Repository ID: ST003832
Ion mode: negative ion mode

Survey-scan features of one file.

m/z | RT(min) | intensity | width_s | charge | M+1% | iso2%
189.004 | 4.41 | 8.3e6 | 28 | 1 | 6 | 2
161.009 | 4.41 | 3.3e6 | 18 | - | - | -
135.030 | 4.41 | 1.8e6 | 6 | - | - | -
111.009 | 4.41 | 1.1e6 | 15 | - | - | -
89.025 | 4.43 | 1.8e7 | 9 | 1 | 3 | 1
174.099 | 4.43 | 1.9e6 | 9 | - | - | -
451.055 | 4.48 | 1.3e7 | 32 | 1 | 16 | 4
443.069 | 4.48 | 7.6e6 | 37 | 1 | 17 | 5
421.044 | 4.48 | 3.4e6 | 42 | 1 | 15 | 3
450.058 | 4.48 | 3.2e6 | 32 | - | - | -
393.049 | 4.48 | 8.5e5 | 54 | - | - | -
509.079 | 4.48 | 8.1e5 | 34 | - | - | -
437.075 | 4.48 | 6.8e5 | 88 | - | - | -
149.046 | 4.48 | 5.3e6 | 22 | - | - | -
164.072 | 4.48 | 1.3e6 | 24 | 1 | 10 | -
73.030 | 4.48 | 1.1e6 | 30 | 1 | 5 | -
465.051 | 4.48 | 8.5e5 | 51 | 1 | 17 | -
395.048 | 4.48 | 6.2e5 | 58 | 1 | 15 | -
221.031 | 4.51 | 1.5e7 | 43 | - | - | -
174.099 | 4.51 | 2.3e6 | 15 | - | - | -
99.009 | 4.51 | 1.8e6 | 54 | - | - | -
101.025 | 4.51 | 1.2e6 | 18 | - | - | -
89.025 | 4.58 | 1.5e7 | 15 | - | - | -
420.048 | 4.58 | 1.0e6 | 22 | - | - | -
161.009 | 4.63 | 2.0e6 | 6 | - | - | -
94.981 | 4.65 | 2.1e6 | 218 | - | - | -
85.030 | 4.70 | 6.6e5 | 48 | - | - | -
94.981 | 4.80 | 2.1e6 | 69 | - | - | -
128.036 | 4.80 | 6.1e5 | 64 | 1 | 8 | -
258.062 | 4.83 | 2.3e6 | 33 | 1 | 12 | 2
408.084 | 4.85 | 2.1e6 | 63 | - | - | -
409.081 | 4.87 | 8.3e6 | 64 | 1 | 15 | 4
130.088 | 4.90 | 7.5e5 | 6 | - | - | -
367.053 | 4.93 | 9.4e5 | 42 | - | - | -
128.036 | 4.93 | 5.9e5 | 123 | 1 | 6 | -
89.025 | 4.95 | 4.9e6 | 41 | - | - | -
111.009 | 4.95 | 1.4e6 | 15 | - | - | -
85.030 | 4.95 | 8.3e5 | 8 | - | - | -
130.088 | 5.21 | 4.0e6 | 54 | 1 | 6 | -
163.025 | 5.23 | 3.8e6 | 14 | - | - | -
85.030 | 5.23 | 9.9e5 | 15 | - | - | -
349.059 | 5.46 | 9.2e5 | 3 | 1 | 11 | -
345.028 | 5.46 | 6.0e5 | 18 | 1 | 13 | -
85.030 | 5.56 | 1.3e6 | 14 | - | - | -
173.010 | 5.63 | 3.3e6 | 12 | - | - | -
112.988 | 5.66 | 1.4e6 | 11 | - | - | -
83.014 | 5.68 | 6.2e5 | 60 | - | - | -
137.105 | 5.71 | 2.3e6 | 56 | - | - | -
102.020 | 5.71 | 1.3e6 | 15 | - | - | -
135.030 | 5.76 | 2.3e6 | 50 | - | - | -
87.009 | 5.76 | 9.0e5 | 18 | - | - | -
130.023 | 5.81 | 1.3e6 | 27 | - | - | -
89.025 | 5.86 | 3.5e6 | 52 | - | - | -
83.014 | 5.86 | 1.1e6 | 6 | - | - | -
348.030 | 5.86 | 6.7e5 | 28 | - | - | -
112.988 | 5.88 | 4.3e6 | 21 | - | - | -
349.059 | 5.88 | 8.2e5 | 27 | 1 | 13 | -
115.004 | 5.88 | 6.5e5 | 102 | - | - | -
390.037 | 5.91 | 1.5e6 | 34 | - | - | -
392.037 | 5.91 | 7.9e5 | 32 | 1 | 24 | 5
129.020 | 5.93 | 3.2e7 | 39 | 1 | 6 | -
102.020 | 5.93 | 2.3e6 | 10 | 1 | 4 | -
149.046 | 5.93 | 2.2e6 | 24 | 1 | 5 | -
191.020 | 5.96 | 3.2e7 | 42 | 1 | 7 | 1
173.010 | 5.96 | 1.5e7 | 18 | 1 | 6 | 1
413.058 | 5.96 | 1.0e7 | 22 | 1 | 15 | 4
233.031 | 5.96 | 8.4e6 | 50 | 1 | 10 | -
147.030 | 5.96 | 7.9e6 | 36 | 1 | 5 | -
221.031 | 5.96 | 7.6e6 | 22 | 1 | 8 | -
99.009 | 5.96 | 6.9e6 | 37 | 1 | 4 | -
142.999 | 5.96 | 6.8e6 | 31 | 1 | 6 | 1
111.009 | 5.96 | 6.2e6 | 36 | - | - | -
391.034 | 5.96 | 5.9e6 | 34 | - | - | -
383.048 | 5.96 | 5.6e6 | 22 | 1 | 15 | 4
190.036 | 5.96 | 5.2e6 | 33 | 1 | 8 | -
347.027 | 5.96 | 5.0e6 | 28 | - | - | -
85.030 | 5.96 | 3.3e6 | 30 | - | - | -
363.039 | 5.96 | 3.1e6 | 82 | 1 | 13 | 57
209.031 | 5.96 | 2.0e6 | 46 | - | - | -
401.058 | 5.96 | 1.9e6 | 24 | 1 | 14 | -
409.044 | 5.96 | 1.8e6 | 27 | - | - | -
87.009 | 5.96 | 1.8e6 | 37 | - | - | -
165.041 | 5.96 | 1.4e6 | 33 | 1 | 6 | -
189.005 | 5.96 | 1.4e6 | 28 | 1 | 7 | 18
364.053 | 5.96 | 1.2e6 | 24 | 1 | 20 | 4
226.997 | 5.96 | 9.2e5 | 31 | 1 | 9 | 39
362.042 | 5.96 | 8.4e5 | 81 | - | - | -
395.048 | 5.96 | 7.8e5 | 19 | - | - | -
144.007 | 5.96 | 7.6e5 | 150 | - | - | -
381.032 | 5.96 | 6.6e5 | 24 | - | - | -
163.025 | 6.00 | 1.1e7 | 39 | - | - | -
102.020 | 6.03 | 2.2e6 | 7 | - | - | -
101.025 | 6.15 | 9.8e5 | 6 | 1 | 5 | -
112.988 | 6.18 | 2.9e6 | 7 | - | - | -
85.030 | 6.18 | 2.0e6 | 9 | - | - | -
75.009 | 6.18 | 7.7e5 | 39 | - | - | -
356.056 | 6.18 | 6.1e5 | 81 | - | - | -
163.025 | 6.30 | 1.3e7 | 26 | - | - | -
173.010 | 6.30 | 7.2e6 | 12 | - | - | -
71.014 | 6.30 | 7.2e5 | 12 | - | - | -
